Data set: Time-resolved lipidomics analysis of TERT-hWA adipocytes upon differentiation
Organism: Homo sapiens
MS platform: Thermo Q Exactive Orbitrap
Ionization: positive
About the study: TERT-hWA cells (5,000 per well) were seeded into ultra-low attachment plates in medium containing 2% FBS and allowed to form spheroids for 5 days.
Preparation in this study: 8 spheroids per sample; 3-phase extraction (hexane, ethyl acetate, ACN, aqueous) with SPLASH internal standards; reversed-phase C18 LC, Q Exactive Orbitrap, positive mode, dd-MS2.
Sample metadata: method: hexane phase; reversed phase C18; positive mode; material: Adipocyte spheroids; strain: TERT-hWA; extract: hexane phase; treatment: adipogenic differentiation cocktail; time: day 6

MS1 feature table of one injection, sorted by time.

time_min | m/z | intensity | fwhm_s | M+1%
18.76 | 408.9171 | 6.1e4 | 59 | -
18.76 | 389.2543 | 5.5e4 | 48 | -
18.76 | 588.5530 | 5.5e4 | 35 | -
18.76 | 495.8344 | 5.2e4 | 43 | -
18.76 | 283.2263 | 5.0e4 | 24 | -
18.80 | 827.6541 | 2.5e5 | 16 | 52
18.80 | 481.2847 | 8.0e4 | 54 | -
18.80 | 972.8030 | 7.7e4 | 13 | 77
18.80 | 351.5781 | 6.5e4 | 38 | -
18.80 | 335.1749 | 5.0e4 | 35 | -
18.80 | 263.0819 | 5.0e4 | 19 | -
18.85 | 946.7860 | 1.2e5 | 38 | 69
18.85 | 951.7418 | 8.8e4 | 27 | 63
18.85 | 349.0604 | 6.8e4 | 43 | -
18.85 | 267.1578 | 6.6e4 | 505 | -
18.85 | 450.3582 | 6.5e4 | 354 | -
18.85 | 879.6854 | 6.4e4 | 16 | -
18.85 | 442.3033 | 5.7e4 | 32 | -
18.85 | 606.7880 | 5.1e4 | 43 | -
18.85 | 267.1206 | 4.9e4 | 32 | -
18.89 | 863.7112 | 2.3e5 | 21 | 57
18.89 | 780.7091 | 2.0e5 | 27 | 56
18.89 | 785.6639 | 1.4e5 | 21 | 49
18.89 | 276.2174 | 4.5e4 | 21 | -
18.89 | 488.9564 | 4.4e4 | 27 | -
18.94 | 959.7474 | 1.8e5 | 11 | -
18.94 | 975.7206 | 1.7e5 | 11 | -
18.94 | 348.9904 | 9.1e4 | 49 | -
18.94 | 269.1363 | 7.7e4 | 359 | -
18.94 | 332.2064 | 7.0e4 | 349 | -
18.94 | 563.8224 | 5.4e4 | 41 | -
18.94 | 567.8926 | 4.9e4 | 35 | -
18.94 | 271.0331 | 4.6e4 | 30 | -
18.98 | 889.7265 | 9.7e4 | 49 | -
18.98 | 337.2352 | 4.3e4 | 43 | -
19.07 | 754.6931 | 7.4e4 | 13 | -
19.11 | 846.8635 | 1.6e5 | 16 | -
19.11 | 497.4250 | 7.6e4 | 204 | -
19.11 | 709.8260 | 7.0e4 | 561 | -
19.11 | 252.1808 | 6.4e4 | 35 | -
19.11 | 479.3934 | 6.2e4 | 84 | -
19.11 | 285.2983 | 5.1e4 | 43 | -
19.16 | 575.5039 | 2.2e5 | 19 | 35
19.16 | 909.6684 | 1.7e5 | 13 | -
19.16 | 987.6821 | 1.4e5 | 11 | 60
19.16 | 1055.6724 | 1.2e5 | 11 | -
19.16 | 962.8394 | 1.0e5 | 11 | -
19.16 | 838.8392 | 9.1e4 | 736 | -
19.16 | 936.6910 | 8.1e4 | 11 | -
19.16 | 911.6742 | 7.7e4 | 22 | -
19.16 | 284.9936 | 6.7e4 | 354 | -
19.16 | 388.2547 | 6.4e4 | 521 | -
19.16 | 557.4459 | 5.3e4 | 43 | -
19.20 | 462.1472 | 7.6e4 | 162 | -
19.20 | 465.3775 | 6.2e4 | 126 | -
19.20 | 368.2646 | 5.7e4 | 30 | -
19.20 | 384.3475 | 5.4e4 | 16 | -
19.20 | 356.3889 | 5.4e4 | 13 | -
19.25 | 736.5445 | 6.5e4 | 30 | -
19.25 | 301.1620 | 6.4e4 | 470 | -
19.29 | 883.6535 | 2.2e5 | 16 | 52
19.29 | 910.6708 | 1.8e5 | 22 | -
19.29 | 1029.6584 | 1.6e5 | 16 | 61
19.29 | 821.6385 | 1.3e5 | 11 | -
19.29 | 825.6131 | 1.2e5 | 16 | -
19.29 | 825.6301 | 9.5e4 | 14 | -
19.29 | 751.5627 | 8.6e4 | 106 | -
19.29 | 1019.6237 | 8.0e4 | 11 | -
19.29 | 928.8329 | 8.0e4 | 25 | -
19.29 | 368.2924 | 7.0e4 | 35 | -
19.29 | 666.6869 | 6.1e4 | 27 | -
19.29 | 299.2583 | 5.7e4 | 207 | -
19.34 | 961.6665 | 1.7e5 | 16 | -
19.34 | 821.8470 | 1.4e5 | 11 | -
19.34 | 956.8658 | 1.0e5 | 25 | -
19.34 | 959.7923 | 9.0e4 | 14 | -
19.34 | 945.7128 | 8.0e4 | 16 | 66
19.34 | 646.4596 | 7.4e4 | 27 | -
19.34 | 263.0816 | 6.3e4 | 41 | -
19.34 | 304.2999 | 5.3e4 | 16 | -
19.38 | 328.3577 | 1.0e5 | 1299 | -
19.38 | 521.4570 | 8.3e4 | 19 | -
19.38 | 300.2170 | 6.4e4 | 38 | -
19.38 | 274.2015 | 5.6e4 | 92 | -
19.43 | 700.6285 | 2.6e5 | 16 | 52
19.43 | 878.8150 | 2.1e5 | 22 | 58
19.43 | 864.8004 | 1.5e5 | 19 | 63
19.43 | 936.8018 | 9.1e4 | 25 | 68
19.43 | 271.1526 | 6.5e4 | 459 | -
19.43 | 615.4884 | 6.0e4 | 46 | -
19.43 | 355.2888 | 5.9e4 | 62 | -
19.43 | 262.1653 | 5.9e4 | 540 | -
19.43 | 422.2904 | 5.5e4 | 30 | -
19.43 | 303.2895 | 5.2e4 | 59 | -
19.47 | 723.6622 | 1.3e5 | 30 | -
19.47 | 705.5829 | 1.1e5 | 19 | -
19.47 | 429.3192 | 6.4e4 | 33 | -
19.47 | 310.9132 | 5.8e4 | 526 | -
19.57 | 910.7861 | 1.9e5 | 38 | 67
19.57 | 974.8147 | 1.5e5 | 38 | 44
19.57 | 915.7427 | 9.4e4 | 22 | -
19.57 | 470.2462 | 6.9e4 | 221 | -
19.57 | 499.9053 | 6.1e4 | 540 | -
19.57 | 541.4506 | 4.6e4 | 27 | -
19.61 | 1128.8033 | 9.3e4 | 11 | -
19.61 | 789.6391 | 8.6e4 | 11 | -
19.61 | 288.2253 | 4.6e4 | 25 | -
19.66 | 969.7332 | 8.2e4 | 11 | 84
19.70 | 570.4375 | 1.3e5 | 38 | -
19.70 | 560.5215 | 5.1e4 | 19 | -
19.70 | 271.2271 | 5.1e4 | 16 | -
19.70 | 762.8212 | 4.9e4 | 40 | -
19.75 | 943.7165 | 1.8e5 | 16 | 77
19.75 | 336.1289 | 1.1e5 | 57 | -
19.75 | 293.1736 | 5.5e4 | 46 | -
19.75 | 308.2073 | 4.9e4 | 21 | -
19.79 | 692.8357 | 2.1e5 | 926 | -
19.79 | 553.4603 | 1.8e5 | 35 | 37
19.79 | 393.2979 | 1.7e5 | 40 | -
19.79 | 348.9904 | 8.4e4 | 46 | -
19.79 | 271.1155 | 7.0e4 | 57 | -
19.79 | 450.3583 | 6.5e4 | 46 | -
19.79 | 299.1469 | 6.3e4 | 54 | -
19.79 | 427.8472 | 6.0e4 | 30 | -
19.79 | 251.1637 | 5.7e4 | 35 | -
19.79 | 285.2426 | 5.6e4 | 59 | -
19.79 | 277.1418 | 5.0e4 | 21 | -
19.79 | 495.8349 | 4.9e4 | 27 | -
19.79 | 285.2984 | 4.8e4 | 27 | -
19.84 | 731.5986 | 1.1e5 | 11 | -
19.84 | 481.2849 | 7.6e4 | 38 | -
19.84 | 470.8128 | 5.5e4 | 35 | -
19.88 | 891.7422 | 2.4e5 | 27 | 70
19.88 | 732.6015 | 8.9e4 | 13 | -
19.88 | 907.7167 | 7.8e4 | 16 | -
19.88 | 400.8279 | 7.3e4 | 46 | -
19.88 | 1186.8823 | 6.0e4 | 14 | 105
19.88 | 349.0604 | 5.8e4 | 35 | -
19.88 | 442.3030 | 5.4e4 | 14 | -
19.88 | 429.2616 | 4.7e4 | 19 | -
19.93 | 971.7478 | 2.3e5 | 19 | 63
19.93 | 255.0590 | 2.1e5 | 43 | -
19.93 | 685.4371 | 1.4e5 | 46 | 48
19.93 | 317.1152 | 1.3e5 | 46 | -
19.93 | 978.8428 | 8.1e4 | 29 | -
19.93 | 363.9302 | 7.7e4 | 832 | -
19.93 | 384.2080 | 6.9e4 | 49 | -
19.93 | 331.2232 | 6.8e4 | 561 | -
19.93 | 267.1583 | 5.9e4 | 54 | -
19.93 | 283.2264 | 4.7e4 | 19 | -
19.97 | 815.7848 | 1.2e5 | 16 | -
19.97 | 829.6699 | 1.0e5 | 19 | -
19.97 | 446.8883 | 7.4e4 | 776 | -
19.97 | 350.9874 | 7.4e4 | 43 | -
19.97 | 684.8038 | 7.1e4 | 54 | -
19.97 | 469.3296 | 6.9e4 | 54 | -
19.97 | 402.8249 | 6.5e4 | 38 | -
19.97 | 311.2564 | 6.2e4 | 49 | -
19.97 | 536.8035 | 6.1e4 | 35 | -
19.97 | 468.8157 | 5.4e4 | 27 | -
19.97 | 272.2225 | 4.9e4 | 24 | -
20.01 | 1128.8018 | 1.1e5 | 19 | 83
20.01 | 917.7564 | 1.0e5 | 27 | -
20.01 | 270.9780 | 6.4e4 | 499 | -
20.01 | 422.2905 | 4.7e4 | 24 | -
20.06 | 818.7809 | 5.6e4 | 43 | -
20.10 | 276.8787 | 6.1e4 | 48 | -
20.15 | 916.8333 | 2.6e5 | 21 | 56
20.15 | 874.8566 | 2.2e5 | 16 | 62
20.15 | 782.7238 | 1.9e5 | 21 | 61
20.15 | 1015.7147 | 9.0e4 | 16 | -
20.15 | 1083.7034 | 7.1e4 | 11 | -
20.15 | 787.6798 | 7.0e4 | 30 | -
20.15 | 272.9414 | 5.7e4 | 46 | -
20.19 | 770.8518 | 1.4e5 | 795 | -
20.19 | 976.8322 | 1.2e5 | 43 | 70
20.19 | 937.6993 | 1.0e5 | 16 | -
20.19 | 879.6517 | 9.2e4 | 11 | -
20.19 | 615.4878 | 5.7e4 | 24 | -
20.24 | 557.4459 | 8.2e4 | 32 | -
20.28 | 984.8965 | 8.5e4 | 22 | -
20.28 | 368.2923 | 7.9e4 | 54 | -
20.28 | 915.8187 | 7.9e4 | 16 | -
20.28 | 777.8132 | 6.2e4 | 54 | -
20.28 | 751.5632 | 6.0e4 | 22 | -
20.33 | 911.6836 | 2.3e5 | 19 | 48
20.33 | 989.6988 | 1.8e5 | 16 | 55
20.33 | 300.2901 | 1.5e5 | 1439 | -
20.33 | 938.8166 | 1.4e5 | 38 | 63
20.33 | 938.7020 | 1.3e5 | 22 | 69
20.33 | 1057.6894 | 1.2e5 | 11 | 84
20.33 | 832.7449 | 1.0e5 | 16 | -
20.33 | 263.0816 | 5.8e4 | 40 | -
20.37 | 891.8188 | 2.4e5 | 43 | -
20.37 | 577.5187 | 1.8e5 | 19 | 44
20.37 | 448.3508 | 7.1e4 | 167 | -
20.37 | 464.2926 | 5.1e4 | 22 | -
20.42 | 812.7729 | 2.2e5 | 14 | -
20.42 | 293.1969 | 1.5e5 | 1100 | -
20.42 | 355.2817 | 6.3e4 | 40 | -
20.42 | 271.2267 | 6.0e4 | 27 | -
20.46 | 827.7869 | 2.4e5 | 14 | -
20.46 | 892.7121 | 1.9e5 | 14 | -
20.46 | 970.7267 | 1.6e5 | 14 | 70
20.46 | 945.8806 | 1.1e5 | 11 | 73
20.46 | 1038.7166 | 1.1e5 | 14 | -
20.46 | 560.4237 | 1.1e5 | 554 | -
20.46 | 1106.7043 | 8.7e4 | 11 | -
20.46 | 355.2886 | 6.3e4 | 16 | -
20.46 | 400.2333 | 5.7e4 | 103 | -
20.46 | 478.1783 | 5.4e4 | 27 | -
20.51 | 550.4909 | 1.2e5 | 24 | -
20.51 | 434.7805 | 6.7e4 | 27 | -
20.51 | 299.2582 | 6.6e4 | 41 | -
20.55 | 892.8308 | 2.0e5 | 22 | 83
20.55 | 1186.8787 | 1.1e5 | 11 | 89
20.55 | 332.9993 | 6.1e4 | 102 | -
20.60 | 713.5584 | 1.3e5 | 14 | -
20.60 | 278.1317 | 6.0e4 | 35 | -
20.60 | 368.4254 | 5.8e4 | 234 | -
20.60 | 594.6020 | 5.5e4 | 27 | -
20.64 | 735.5392 | 1.6e5 | 19 | 65
20.64 | 256.1757 | 7.0e4 | 710 | -
20.64 | 400.2977 | 6.6e4 | 210 | -
20.69 | 957.7890 | 2.4e5 | 43 | 68
20.74 | 817.6699 | 2.3e5 | 16 | 45
20.74 | 909.7317 | 1.9e5 | 24 | 64
20.74 | 264.9287 | 7.1e4 | 405 | -
20.74 | 325.2208 | 6.6e4 | 94 | -
20.74 | 465.3777 | 5.7e4 | 100 | -
20.74 | 429.3193 | 5.0e4 | 35 | -
20.78 | 359.2051 | 7.1e4 | 94 | -
20.82 | 948.7514 | 1.7e5 | 19 | -
20.82 | 973.7631 | 7.5e4 | 33 | -
20.82 | 274.2014 | 5.8e4 | 49 | -
20.82 | 394.3021 | 5.3e4 | 19 | -
20.87 | 978.8493 | 1.2e5 | 35 | 72
20.87 | 919.7738 | 1.1e5 | 38 | 68
20.87 | 536.8035 | 6.0e4 | 24 | -
20.92 | 852.7148 | 8.7e4 | 38 | -
20.92 | 651.8676 | 8.5e4 | 848 | -
20.92 | 359.8594 | 4.8e4 | 16 | -
20.92 | 257.0998 | 4.6e4 | 16 | -
20.96 | 921.7327 | 2.1e5 | 30 | -
20.96 | 815.7121 | 1.2e5 | 19 | -
20.96 | 577.5397 | 8.8e4 | 94 | -
20.96 | 554.4632 | 7.3e4 | 27 | -
20.96 | 504.3631 | 5.4e4 | 14 | -
20.96 | 267.1206 | 5.1e4 | 24 | -
21.01 | 702.8645 | 1.9e5 | 902 | -
21.01 | 335.1749 | 5.4e4 | 32 | -
21.01 | 311.1470 | 5.3e4 | 19 | -
21.01 | 896.8037 | 5.2e4 | 22 | -
21.01 | 538.8004 | 5.0e4 | 27 | -
21.01 | 362.7594 | 5.0e4 | 19 | -
21.05 | 940.8344 | 1.7e5 | 24 | 75
21.05 | 857.7018 | 1.3e5 | 22 | -
21.05 | 851.7075 | 1.0e5 | 51 | -
21.05 | 945.7894 | 9.1e4 | 16 | -
21.10 | 488.9561 | 5.5e4 | 27 | -
21.10 | 439.8725 | 4.6e4 | 19 | -
21.14 | 261.1312 | 7.3e4 | 724 | -
21.14 | 271.1526 | 6.8e4 | 105 | -
21.14 | 389.2543 | 6.1e4 | 22 | -
21.14 | 372.1363 | 6.1e4 | 30 | -
21.19 | 914.8180 | 2.5e5 | 49 | 63
21.19 | 975.7607 | 1.9e5 | 16 | 57
21.19 | 464.3742 | 1.8e5 | 694 | -
21.19 | 972.8971 | 1.7e5 | 16 | 71
21.19 | 958.8807 | 1.4e5 | 22 | 69
21.19 | 944.8653 | 1.1e5 | 22 | -
21.23 | 603.5353 | 1.3e5 | 22 | -
21.28 | 355.2814 | 6.2e4 | 40 | -
21.28 | 288.1807 | 5.8e4 | 94 | -
21.28 | 276.2172 | 5.5e4 | 30 | -
21.28 | 271.1893 | 4.8e4 | 30 | -
21.32 | 257.1362 | 1.1e5 | 540 | -
21.32 | 583.3782 | 8.2e4 | 350 | -
21.32 | 966.7369 | 7.3e4 | 13 | -
21.32 | 326.2689 | 5.2e4 | 32 | -
21.32 | 974.8130 | 5.1e4 | 38 | -
21.37 | 949.7459 | 2.5e5 | 21 | 61
21.37 | 918.8464 | 2.1e5 | 37 | 60
21.37 | 939.7157 | 9.1e4 | 11 | 72
21.37 | 1017.7325 | 8.4e4 | 11 | -
21.37 | 638.6571 | 6.6e4 | 94 | -
21.41 | 577.5195 | 1.7e5 | 27 | 38
21.41 | 304.3001 | 4.7e4 | 32 | -
21.45 | 262.1653 | 5.3e4 | 86 | -
21.45 | 356.3890 | 4.7e4 | 27 | -
21.50 | 332.0059 | 5.1e4 | 53 | -
21.54 | 959.8051 | 2.1e5 | 35 | 58
21.54 | 850.8720 | 1.3e5 | 16 | -
21.54 | 850.8554 | 8.8e4 | 11 | -
21.54 | 414.1836 | 7.9e4 | 100 | -
21.54 | 272.2588 | 7.1e4 | 81 | -
21.54 | 719.8550 | 6.8e4 | 330 | -
21.54 | 310.9133 | 5.9e4 | 89 | -
21.59 | 920.8649 | 1.5e5 | 19 | 62
21.59 | 980.8639 | 8.1e4 | 43 | 70
21.59 | 381.3412 | 5.1e4 | 59 | -
21.63 | 921.7895 | 2.4e5 | 24 | 65
21.63 | 293.1734 | 6.9e4 | 97 | -
21.63 | 362.7596 | 6.6e4 | 27 | -
21.63 | 332.3316 | 5.1e4 | 21 | -
21.63 | 295.2119 | 4.5e4 | 19 | -
21.68 | 943.8529 | 7.1e4 | 16 | -
21.68 | 937.7632 | 6.9e4 | 16 | -
21.68 | 301.1620 | 6.3e4 | 89 | -
21.72 | 488.9566 | 6.0e4 | 43 | -
21.77 | 317.3055 | 5.1e4 | 13 | -
21.81 | 268.1757 | 5.5e4 | 70 | -
21.81 | 870.7049 | 5.0e4 | 27 | -
21.81 | 372.1365 | 5.0e4 | 40 | -
21.86 | 911.7485 | 1.4e5 | 21 | 56
21.86 | 908.8664 | 5.3e4 | 11 | -
21.86 | 283.1905 | 4.8e4 | 62 | -
21.90 | 348.9905 | 1.1e5 | 100 | -
21.94 | 828.8118 | 8.2e4 | 310 | -
21.94 | 964.7853 | 4.9e4 | 19 | -
21.99 | 431.9179 | 9.2e4 | 846 | -
21.99 | 285.1314 | 5.0e4 | 40 | -
22.03 | 351.0997 | 1.4e5 | 97 | -
22.03 | 256.8508 | 8.9e4 | 329 | -
22.03 | 843.7434 | 7.6e4 | 27 | -
22.03 | 686.4404 | 6.6e4 | 92 | -
22.03 | 271.0333 | 6.4e4 | 24 | -
22.03 | 253.1421 | 4.9e4 | 38 | -
22.03 | 504.3638 | 4.6e4 | 32 | -
22.03 | 276.2175 | 4.6e4 | 29 | -
22.08 | 951.7796 | 2.6e5 | 16 | 61
22.08 | 442.3033 | 6.6e4 | 40 | -
22.08 | 394.3016 | 6.4e4 | 30 | -
22.08 | 267.1208 | 6.2e4 | 46 | -
22.08 | 560.5219 | 5.3e4 | 97 | -
22.08 | 283.1519 | 5.0e4 | 40 | -
22.12 | 317.1154 | 1.5e5 | 54 | -
22.12 | 311.1472 | 6.1e4 | 38 | -
22.17 | 961.8213 | 1.8e5 | 19 | 65
22.17 | 338.2326 | 4.7e4 | 16 | -
22.22 | 265.1423 | 4.8e4 | 32 | -
22.26 | 412.8538 | 1.8e5 | 417 | -
22.26 | 490.8701 | 1.7e5 | 375 | -
22.26 | 942.8495 | 9.9e4 | 51 | -
22.26 | 270.9781 | 6.9e4 | 359 | -
22.26 | 288.1808 | 6.0e4 | 43 | -
22.26 | 332.8402 | 6.0e4 | 48 | -
22.26 | 332.9996 | 5.5e4 | 46 | -
22.26 | 588.5532 | 5.0e4 | 38 | -
22.31 | 403.2330 | 1.7e5 | 35 | -
22.31 | 324.2749 | 1.6e5 | 991 | -
22.31 | 614.8196 | 1.5e5 | 378 | -
22.31 | 982.8805 | 1.2e5 | 30 | 78
22.31 | 626.8452 | 1.1e5 | 741 | -
22.31 | 427.8472 | 9.5e4 | 719 | -
22.31 | 295.2122 | 7.6e4 | 633 | -
22.31 | 538.8007 | 7.3e4 | 310 | -
22.31 | 563.8224 | 6.6e4 | 332 | -
22.31 | 896.7997 | 6.1e4 | 190 | -
22.31 | 341.2669 | 5.6e4 | 64 | -
22.31 | 384.3477 | 5.6e4 | 89 | -
22.31 | 257.0999 | 5.5e4 | 54 | -
22.35 | 696.6077 | 2.7e5 | 29 | 54
22.35 | 287.2736 | 2.6e5 | 16 | -
22.35 | 447.9048 | 2.4e5 | 375 | -
22.35 | 422.8823 | 2.2e5 | 966 | -
22.35 | 658.6522 | 2.2e5 | 13 | 61
22.35 | 259.2422 | 1.9e5 | 16 | -
22.35 | 679.6276 | 1.8e5 | 19 | -
22.35 | 433.3320 | 1.7e5 | 143 | -
22.35 | 515.8925 | 1.6e5 | 443 | -
22.35 | 313.2892 | 1.5e5 | 16 | -
22.35 | 573.8509 | 1.4e5 | 330 | -
22.35 | 933.8634 | 1.4e5 | 35 | -
22.35 | 273.2579 | 1.4e5 | 16 | -
22.35 | 429.4092 | 1.3e5 | 13 | -
22.35 | 425.3657 | 1.3e5 | 797 | -
22.35 | 411.1727 | 1.3e5 | 684 | -
22.35 | 301.2883 | 1.2e5 | 11 | -
22.35 | 548.8292 | 1.1e5 | 378 | -
22.35 | 1025.9902 | 1.1e5 | 16 | -
22.35 | 386.1519 | 1.0e5 | 813 | -
22.35 | 410.3781 | 9.3e4 | 11 | -
22.35 | 563.3709 | 8.8e4 | 236 | -
22.35 | 684.8042 | 8.2e4 | 354 | -
22.35 | 285.2984 | 7.5e4 | 678 | -
22.35 | 754.3386 | 6.9e4 | 75 | -
22.35 | 305.2454 | 6.7e4 | 53 | -
22.35 | 488.3953 | 6.6e4 | 19 | -
22.35 | 330.1703 | 6.6e4 | 40 | -
22.35 | 476.4188 | 6.5e4 | 32 | -
22.35 | 773.2750 | 5.6e4 | 27 | -
22.35 | 429.8442 | 4.8e4 | 67 | -
22.35 | 304.3003 | 4.5e4 | 21 | -
22.40 | 703.7099 | 2.5e5 | 24 | 59
22.40 | 369.3836 | 2.1e5 | 16 | -
22.40 | 546.8322 | 2.1e5 | 364 | -
22.40 | 925.7638 | 1.5e5 | 32 | 53
22.40 | 369.3139 | 1.2e5 | 16 | -
22.40 | 709.8262 | 9.6e4 | 367 | -
